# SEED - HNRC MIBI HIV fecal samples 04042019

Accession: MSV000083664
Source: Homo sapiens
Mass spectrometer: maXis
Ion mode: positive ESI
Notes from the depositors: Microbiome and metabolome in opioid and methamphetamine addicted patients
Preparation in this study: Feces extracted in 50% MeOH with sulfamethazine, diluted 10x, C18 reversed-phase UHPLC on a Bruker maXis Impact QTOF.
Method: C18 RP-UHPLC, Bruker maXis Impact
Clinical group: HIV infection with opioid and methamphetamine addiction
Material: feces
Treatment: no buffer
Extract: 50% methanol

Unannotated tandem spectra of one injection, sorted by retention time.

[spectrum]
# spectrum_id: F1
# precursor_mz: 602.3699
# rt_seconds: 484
mass/charge, Height
602.3721, 100
89.0585, 2
599.3596, 2
599.8724, 1
95.0849, 1
456.2516, 1

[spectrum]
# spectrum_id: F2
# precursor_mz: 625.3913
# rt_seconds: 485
mass/charge, Height
622.0285, 100
623.0329, 23
540.0060, 10
625.3914, 9
477.9874, 4
558.0168, 4
393.9720, 3
541.0095, 2
475.9948, 2

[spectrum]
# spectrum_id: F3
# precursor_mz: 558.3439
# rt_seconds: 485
mass/charge, Height
558.3455, 100
555.3416, 2
128.9523, 2
419.2299, 2
189.1629, 2
555.8364, 1

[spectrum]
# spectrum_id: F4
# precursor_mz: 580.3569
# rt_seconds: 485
mass/charge, Height
580.3569, 100
460.2534, 5
155.0676, 3
293.1443, 3
577.3499, 3

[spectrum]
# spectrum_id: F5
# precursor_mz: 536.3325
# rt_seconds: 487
mass/charge, Height
536.3311, 100
536.8316, 69

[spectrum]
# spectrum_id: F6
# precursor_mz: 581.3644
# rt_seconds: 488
mass/charge, Height
581.3672, 100
460.2463, 2

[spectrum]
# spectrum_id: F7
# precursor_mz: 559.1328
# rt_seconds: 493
mass/charge, Height
559.1306, 100
301.2131, 13
357.0713, 11
225.0548, 8
223.0621, 5
355.0668, 5
301.0638, 5
283.0483, 5
287.0069, 5
224.0624, 4
285.0122, 4
281.0513, 4
356.0711, 4
358.0717, 3

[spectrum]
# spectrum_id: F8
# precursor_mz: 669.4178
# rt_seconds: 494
mass/charge, Height
669.4187, 100
668.4020, 3

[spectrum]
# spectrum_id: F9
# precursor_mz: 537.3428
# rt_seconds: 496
mass/charge, Height
537.3387, 100
535.2731, 16
285.0096, 5
355.0764, 3
282.2780, 3
299.0626, 2
223.0634, 2

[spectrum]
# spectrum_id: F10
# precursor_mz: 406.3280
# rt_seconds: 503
mass/charge, Height
360.3269, 100
406.3289, 58
321.2038, 41
293.1300, 40

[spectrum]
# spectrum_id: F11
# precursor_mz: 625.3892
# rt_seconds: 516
mass/charge, Height
622.0285, 100
623.0307, 24
540.0075, 12
625.3927, 12
477.9904, 6
558.0159, 4
393.9715, 3
475.9934, 3
455.9880, 3
541.0100, 2
351.9618, 2

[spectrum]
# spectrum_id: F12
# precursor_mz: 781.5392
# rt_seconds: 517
mass/charge, Height
781.5448, 100
133.0858, 19
166.0913, 11
89.0611, 8
162.9057, 7
168.1038, 7
184.0735, 7
177.1135, 6
233.1823, 6
175.1373, 6

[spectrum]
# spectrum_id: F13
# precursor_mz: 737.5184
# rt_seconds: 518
mass/charge, Height
737.5170, 100
133.0851, 6
89.0600, 4
166.0887, 4
177.1111, 3
284.8120, 3
735.4629, 2
734.4575, 2

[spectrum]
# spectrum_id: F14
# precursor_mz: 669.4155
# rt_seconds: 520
mass/charge, Height
669.4162, 100
667.4138, 13
89.0623, 4
494.4949, 3
568.8459, 3
121.0668, 3
184.8881, 3

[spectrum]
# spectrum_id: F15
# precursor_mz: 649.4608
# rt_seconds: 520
mass/charge, Height
649.4656, 100
646.3989, 13
646.8969, 8
647.3967, 7
634.6539, 4
547.3419, 3
233.1945, 2
537.3456, 2

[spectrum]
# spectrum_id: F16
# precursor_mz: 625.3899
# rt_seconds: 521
mass/charge, Height
622.0285, 100
623.0314, 30
625.3918, 13
540.0048, 13
477.9898, 6
393.9722, 5
558.0160, 4
475.9958, 4
455.9861, 4
331.9519, 2
351.9603, 2
541.0090, 2
413.9761, 2

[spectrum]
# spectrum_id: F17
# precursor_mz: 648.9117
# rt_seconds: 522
mass/charge, Height
648.9090, 100
645.9047, 24
646.3979, 22
646.9035, 17
184.8889, 12
266.2919, 8
233.1957, 8
634.6537, 8

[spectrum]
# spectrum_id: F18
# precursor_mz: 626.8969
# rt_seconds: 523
mass/charge, Height
625.3915, 100
626.8998, 59
624.0371, 31
624.3870, 9
624.8882, 7
625.0347, 4
623.0325, 4
623.8970, 4
540.9973, 3
184.8884, 2
525.3289, 2

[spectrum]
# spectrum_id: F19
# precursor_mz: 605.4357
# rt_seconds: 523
mass/charge, Height
605.4362, 100
602.3694, 39
602.8752, 24
603.3678, 11
298.2420, 11
503.3103, 11
502.8076, 6
233.1908, 6

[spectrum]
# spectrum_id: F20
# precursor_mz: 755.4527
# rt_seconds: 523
mass/charge, Height
755.4570, 100
89.0626, 9
752.9836, 6
752.4882, 5
725.4348, 5
177.1103, 5
133.0850, 4
115.0749, 4
232.1264, 4

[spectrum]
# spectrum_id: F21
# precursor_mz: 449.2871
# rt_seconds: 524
mass/charge, Height
449.2870, 100
447.2860, 11
184.8885, 9
80.9480, 6
337.1575, 6
187.0432, 5

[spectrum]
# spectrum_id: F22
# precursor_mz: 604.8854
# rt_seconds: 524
mass/charge, Height
604.8849, 100
502.8057, 7
602.3762, 7
602.8745, 7
503.3191, 5
478.2915, 3
601.8708, 2
184.8895, 2
503.8136, 2
298.2417, 2
89.0633, 2
191.1076, 2

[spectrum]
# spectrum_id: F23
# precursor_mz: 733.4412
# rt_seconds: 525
mass/charge, Height
733.4411, 100
89.0588, 6
233.1884, 5
184.0763, 5
433.2267, 3
346.7925, 3
273.1705, 3
703.9367, 3
703.4432, 3
730.9744, 3

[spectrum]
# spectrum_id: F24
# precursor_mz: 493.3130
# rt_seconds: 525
mass/charge, Height
493.3127, 100
472.3237, 20
473.3236, 8
474.3391, 7
184.8881, 4

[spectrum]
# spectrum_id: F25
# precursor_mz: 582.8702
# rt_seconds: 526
mass/charge, Height
582.8712, 100
581.3659, 54
481.2937, 3
480.7945, 3
580.3641, 3
580.8635, 2
254.2114, 2
579.8619, 2
363.1743, 1
558.0147, 1
184.8895, 1

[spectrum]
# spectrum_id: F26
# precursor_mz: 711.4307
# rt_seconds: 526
mass/charge, Height
711.4293, 100
708.4600, 3
277.2125, 2
377.2240, 2
233.1905, 2
708.9594, 2
681.9222, 2
709.4570, 2
333.1955, 2
289.1651, 1

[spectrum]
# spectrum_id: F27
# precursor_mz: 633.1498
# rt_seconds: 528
mass/charge, Height
633.1489, 100
357.0697, 12
223.0629, 6
355.0699, 5
356.0714, 4
299.0585, 4
373.1029, 4
285.0072, 3
268.9993, 3
287.0089, 3
225.0559, 3
267.0009, 3
358.0671, 2
301.0547, 2

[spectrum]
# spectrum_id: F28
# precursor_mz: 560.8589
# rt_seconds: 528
mass/charge, Height
560.8578, 100
559.1295, 5
458.7829, 4
459.2808, 4
254.2130, 3
558.8418, 2
558.3475, 2
184.8906, 2
121.0637, 1

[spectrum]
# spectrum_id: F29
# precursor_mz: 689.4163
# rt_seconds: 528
mass/charge, Height
689.4166, 100
633.1451, 5
686.4402, 3
89.0579, 2
615.3309, 2
687.4354, 2
128.9498, 2

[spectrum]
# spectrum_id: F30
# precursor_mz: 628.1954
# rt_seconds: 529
mass/charge, Height
625.3918, 100
355.0704, 48
626.3927, 43
223.0620, 17
281.0501, 16
356.0702, 16
299.0619, 11
357.0669, 11
285.0080, 11
266.9981, 10
207.0308, 9
225.0444, 9
371.0972, 9
341.0168, 6

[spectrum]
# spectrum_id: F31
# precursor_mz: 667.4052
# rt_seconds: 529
mass/charge, Height
667.4041, 100
233.1910, 1
121.0616, 1
407.2052, 1
165.0903, 1
355.2155, 1
333.1998, 1
664.4398, 1
277.2077, 1
451.2381, 1
440.2471, 1
346.7882, 1

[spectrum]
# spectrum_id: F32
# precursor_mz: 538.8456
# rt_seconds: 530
mass/charge, Height
537.3403, 100
538.8468, 75
282.2808, 9
436.7740, 4
223.0647, 3
283.2905, 3

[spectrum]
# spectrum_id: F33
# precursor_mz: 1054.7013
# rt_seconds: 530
mass/charge, Height
1054.7042, 100
254.2143, 2
1034.7227, 1
166.0900, 1
255.2118, 1
1033.7185, 1
1051.7458, 1

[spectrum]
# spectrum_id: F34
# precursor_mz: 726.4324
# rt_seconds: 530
mass/charge, Height
726.4338, 100
645.3951, 22
645.8954, 10
130.3129, 7

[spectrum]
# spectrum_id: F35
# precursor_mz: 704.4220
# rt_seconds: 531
mass/charge, Height
704.4217, 100
133.0840, 3
407.1965, 3
451.2357, 3
233.1924, 3
495.2554, 3
184.0729, 2
282.1768, 2
165.0935, 2
701.9360, 2
623.3757, 2
645.9068, 2
315.1883, 2

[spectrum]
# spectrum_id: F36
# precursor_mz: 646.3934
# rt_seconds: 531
mass/charge, Height
646.3926, 100
233.1901, 5
277.2176, 4
184.8900, 4
643.3698, 3
128.9547, 3
542.3019, 3

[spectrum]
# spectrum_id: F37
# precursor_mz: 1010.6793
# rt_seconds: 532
mass/charge, Height
1010.6768, 100
254.2117, 2
684.6547, 1
990.6859, 1
255.2132, 1
666.6470, 1

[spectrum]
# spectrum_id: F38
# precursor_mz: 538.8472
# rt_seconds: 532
mass/charge, Height
537.3396, 100
184.8891, 5
256.2627, 5
282.2862, 4
309.2812, 2

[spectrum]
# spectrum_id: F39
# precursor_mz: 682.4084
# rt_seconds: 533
mass/charge, Height
682.4077, 100
277.2117, 2
233.1923, 2
184.8899, 2
495.2607, 2
601.8764, 1
133.0851, 1
339.1488, 1

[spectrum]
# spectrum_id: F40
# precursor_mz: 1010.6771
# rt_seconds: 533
mass/charge, Height
1010.6775, 100
684.6529, 2
254.2104, 2
990.7068, 1
133.0847, 1
1007.6432, 1
255.2084, 1

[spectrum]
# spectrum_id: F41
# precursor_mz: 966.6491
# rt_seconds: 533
mass/charge, Height
966.6505, 100
254.2122, 1
945.6666, 1
255.2139, 1
298.2388, 1

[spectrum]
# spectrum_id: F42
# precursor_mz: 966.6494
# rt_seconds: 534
mass/charge, Height
966.6498, 100
254.2106, 2
255.2140, 1
298.2415, 1
946.6690, 1
945.6801, 1

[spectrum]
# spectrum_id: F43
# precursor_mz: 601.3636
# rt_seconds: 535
mass/charge, Height
601.3632, 100
233.1878, 2
289.1714, 1
277.2203, 1
121.0629, 1
147.0822, 1
476.2731, 1
545.7968, 1

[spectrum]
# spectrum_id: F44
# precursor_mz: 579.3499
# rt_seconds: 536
mass/charge, Height
579.3503, 100
277.2171, 2
233.1890, 1
133.0871, 1
184.8901, 1
165.0903, 1
121.0630, 1
463.2716, 1
403.2475, 1
523.7961, 1
149.0892, 1

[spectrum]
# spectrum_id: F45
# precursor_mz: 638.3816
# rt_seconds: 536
mass/charge, Height
638.3820, 100
184.8870, 2
284.8097, 2
233.1908, 2
636.1479, 1
635.4461, 1
363.1769, 1
407.2038, 1

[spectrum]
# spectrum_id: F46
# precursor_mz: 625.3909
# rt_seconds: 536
mass/charge, Height
622.0285, 100
623.0305, 24
540.0042, 14
625.3918, 10
477.9890, 5
558.0175, 4
541.0082, 2
475.9925, 2
393.9720, 2
455.9847, 2
413.9789, 2

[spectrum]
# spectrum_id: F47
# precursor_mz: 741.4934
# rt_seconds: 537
mass/charge, Height
741.4898, 100
133.0837, 4
144.0795, 3

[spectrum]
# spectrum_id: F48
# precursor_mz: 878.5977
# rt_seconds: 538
mass/charge, Height
878.5966, 100
254.2118, 1
255.2149, 1

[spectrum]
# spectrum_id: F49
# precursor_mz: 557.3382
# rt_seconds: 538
mass/charge, Height
557.3369, 100
184.8888, 2
93.0680, 1
228.1504, 1

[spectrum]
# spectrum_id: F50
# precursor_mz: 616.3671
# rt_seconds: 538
mass/charge, Height
616.3666, 100
540.0037, 18
477.9895, 10
455.9883, 5
393.9718, 4
558.0148, 4
269.9362, 3
413.9751, 3
147.0803, 2
290.9316, 2
395.9653, 2
289.9474, 2
233.1868, 2
415.9730, 2

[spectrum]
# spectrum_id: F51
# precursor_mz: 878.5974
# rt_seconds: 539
mass/charge, Height
878.5964, 100
254.2103, 1
255.2118, 1
675.4495, 1

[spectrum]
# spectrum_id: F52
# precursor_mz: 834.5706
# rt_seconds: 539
mass/charge, Height
834.5701, 100
254.2125, 1

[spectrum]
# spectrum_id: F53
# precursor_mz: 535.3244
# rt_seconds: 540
mass/charge, Height
535.3235, 100
495.2993, 17
282.2790, 9
496.3037, 8
299.3064, 4
184.8925, 3
311.1282, 3
463.2710, 3
285.0070, 3
233.1947, 2

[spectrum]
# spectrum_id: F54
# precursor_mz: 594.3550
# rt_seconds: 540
mass/charge, Height
594.3544, 100
303.2364, 3

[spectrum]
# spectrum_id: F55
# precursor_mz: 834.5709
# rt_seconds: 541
mass/charge, Height
834.5707, 100
254.2115, 1

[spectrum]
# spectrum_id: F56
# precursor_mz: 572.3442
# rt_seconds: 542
mass/charge, Height
572.3409, 100
123.1177, 6
569.3607, 4

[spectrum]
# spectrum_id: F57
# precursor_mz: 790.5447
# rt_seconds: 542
mass/charge, Height
790.5451, 100
184.0735, 1

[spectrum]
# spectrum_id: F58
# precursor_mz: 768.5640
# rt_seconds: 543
mass/charge, Height
254.2115, 100
298.2373, 34
586.3978, 28
255.2139, 25
768.5602, 16
587.3927, 10
277.2158, 7
299.2380, 6
386.2957, 5
342.2667, 5
233.1924, 3
656.4347, 3
89.0588, 3
133.0844, 3

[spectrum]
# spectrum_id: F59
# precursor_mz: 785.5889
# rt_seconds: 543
mass/charge, Height
254.2116, 100
586.3937, 25
768.5634, 23
184.0739, 20
298.2386, 19
255.2135, 17
769.5659, 11
587.3958, 8
342.2658, 6
233.1897, 6
277.2158, 5
386.2888, 5
430.3156, 4
656.4415, 4

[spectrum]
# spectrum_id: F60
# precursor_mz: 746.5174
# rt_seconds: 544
mass/charge, Height
746.5176, 100
